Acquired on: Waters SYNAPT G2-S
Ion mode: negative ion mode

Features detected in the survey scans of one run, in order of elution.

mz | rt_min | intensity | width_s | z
372.9003 | 3.76 | 2.1e2 | 22 | -
459.8325 | 3.78 | 3.8e2 | 10 | -
420.8380 | 3.78 | 2.5e2 | 28 | -
114.9883 | 3.78 | 1.9e2 | 11 | -
180.9127 | 3.80 | 5.0e2 | 10 | -
143.9368 | 3.80 | 4.5e2 | 7 | -
248.8995 | 3.80 | 3.4e2 | 20 | -
185.8842 | 3.80 | 3.1e2 | 43 | -
260.9158 | 3.80 | 1.6e2 | 12 | -
341.8681 | 3.82 | 3.8e2 | 12 | -
271.8744 | 3.82 | 3.8e2 | 35 | -
210.9519 | 3.82 | 3.7e2 | 14 | -
322.8878 | 3.82 | 3.0e2 | 10 | -
321.8557 | 3.82 | 2.3e2 | 14 | -
307.8564 | 3.84 | 4.8e2 | 27 | -
378.9161 | 3.84 | 4.3e2 | 33 | -
320.8859 | 3.84 | 3.6e2 | 50 | -
349.8510 | 3.84 | 2.1e2 | 11 | -
469.8188 | 3.84 | 1.5e2 | 5 | -
365.8924 | 3.86 | 3.5e2 | 13 | -
378.9205 | 3.86 | 3.4e2 | 16 | -
517.9515 | 3.86 | 3.3e2 | 6 | -
186.9289 | 3.89 | 3.3e2 | 37 | -
459.0145 | 3.91 | 5.9e2 | 13 | -
229.8744 | 3.91 | 4.3e2 | 15 | -
420.8443 | 3.91 | 3.4e2 | 8 | -
369.8631 | 3.91 | 3.4e2 | 18 | -
258.9163 | 3.91 | 2.5e2 | 8 | -
279.8580 | 3.93 | 6.4e2 | 5 | -
117.9285 | 3.93 | 4.9e2 | 21 | -
175.9601 | 3.93 | 3.5e2 | 13 | -
520.9945 | 3.93 | 3.1e2 | 8 | -
361.8137 | 3.93 | 2.4e2 | 12 | -
423.8122 | 3.93 | 2.2e2 | 18 | -
356.8368 | 3.95 | 3.7e2 | 8 | -
527.8160 | 3.95 | 2.4e2 | 19 | -
328.9030 | 3.95 | 2.3e2 | 8 | -
476.7979 | 3.95 | 1.9e2 | 18 | -
391.8405 | 3.97 | 6.0e2 | 10 | -
428.7968 | 3.97 | 3.7e2 | 13 | -
178.9497 | 3.97 | 3.0e2 | 13 | -
231.9317 | 3.97 | 2.3e2 | 12 | -
159.8938 | 3.97 | 1.8e2 | 11 | -
162.8932 | 3.99 | 3.6e2 | 17 | -
209.0326 | 3.99 | 3.5e2 | 12 | -
307.8912 | 3.99 | 3.4e2 | 37 | -
143.9347 | 3.99 | 2.7e2 | 10 | -
225.8693 | 3.99 | 2.4e2 | 23 | -
273.8886 | 3.99 | 2.2e2 | 5 | -
291.8861 | 4.01 | 6.0e2 | 14 | -
323.8644 | 4.01 | 2.9e2 | 10 | -
178.9778 | 4.01 | 2.7e2 | 10 | -
279.8640 | 4.01 | 2.4e2 | 10 | -
247.8941 | 4.04 | 3.8e2 | 12 | -
281.8537 | 4.04 | 3.1e2 | 33 | -
241.8829 | 4.04 | 2.9e2 | 14 | -
492.8014 | 4.04 | 2.6e2 | 22 | -
506.7776 | 4.04 | 2.6e2 | 9 | -
245.8802 | 4.04 | 2.1e2 | 8 | -
160.8941 | 4.04 | 1.7e2 | 11 | -
359.8718 | 4.08 | 3.9e2 | 20 | -
336.8562 | 4.08 | 2.0e2 | 23 | -
352.8580 | 4.10 | 6.0e2 | 10 | -
391.0329 | 4.10 | 4.6e2 | 10 | -
192.9282 | 4.10 | 3.5e2 | 11 | -
316.9483 | 4.10 | 2.7e2 | 10 | -
241.9015 | 4.10 | 2.7e2 | 27 | -
341.8628 | 4.10 | 2.6e2 | 19 | -
371.0569 | 4.10 | 2.4e2 | 21 | -
307.8544 | 4.12 | 4.1e2 | 6 | -
230.9564 | 4.14 | 2.4e2 | 22 | -
371.9011 | 4.14 | 2.1e2 | 12 | -
244.8794 | 4.16 | 4.0e2 | 8 | -
173.8708 | 4.16 | 3.8e2 | 52 | -
279.8555 | 4.18 | 4.6e2 | 12 | -
200.8810 | 4.18 | 4.3e2 | 84 | -
947.2496 | 4.18 | 4.1e2 | 5 | -
321.8574 | 4.18 | 4.0e2 | 14 | -
158.9787 | 4.18 | 3.3e2 | 19 | -
287.8874 | 4.18 | 2.4e2 | 7 | -
437.8515 | 4.18 | 1.8e2 | 19 | -
149.9272 | 4.18 | 1.6e2 | 13 | -
297.9005 | 4.23 | 3.6e2 | 60 | -
433.1704 | 4.23 | 2.2e2 | 12 | -
245.8587 | 4.27 | 6.2e2 | 45 | -
393.1766 | 4.27 | 5.7e2 | 7 | -
639.1569 | 4.27 | 4.1e2 | 7 | -
152.9214 | 4.27 | 2.3e2 | 18 | -
335.8918 | 4.30 | 4.6e2 | 18 | -
231.9316 | 4.30 | 3.1e2 | 17 | -
375.8774 | 4.30 | 2.8e2 | 18 | -
247.8930 | 4.32 | 3.8e2 | 17 | -
245.8948 | 4.32 | 3.4e2 | 13 | -
985.2553 | 4.32 | 3.2e2 | 6 | -
144.9220 | 4.32 | 2.2e2 | 6 | -
491.8016 | 4.32 | 1.9e2 | 12 | -
372.9008 | 4.34 | 3.5e2 | 15 | -
329.8709 | 4.34 | 2.4e2 | 19 | -
147.0290 | 4.34 | 1.6e2 | 17 | -
162.8930 | 4.34 | 1.6e2 | 10 | -
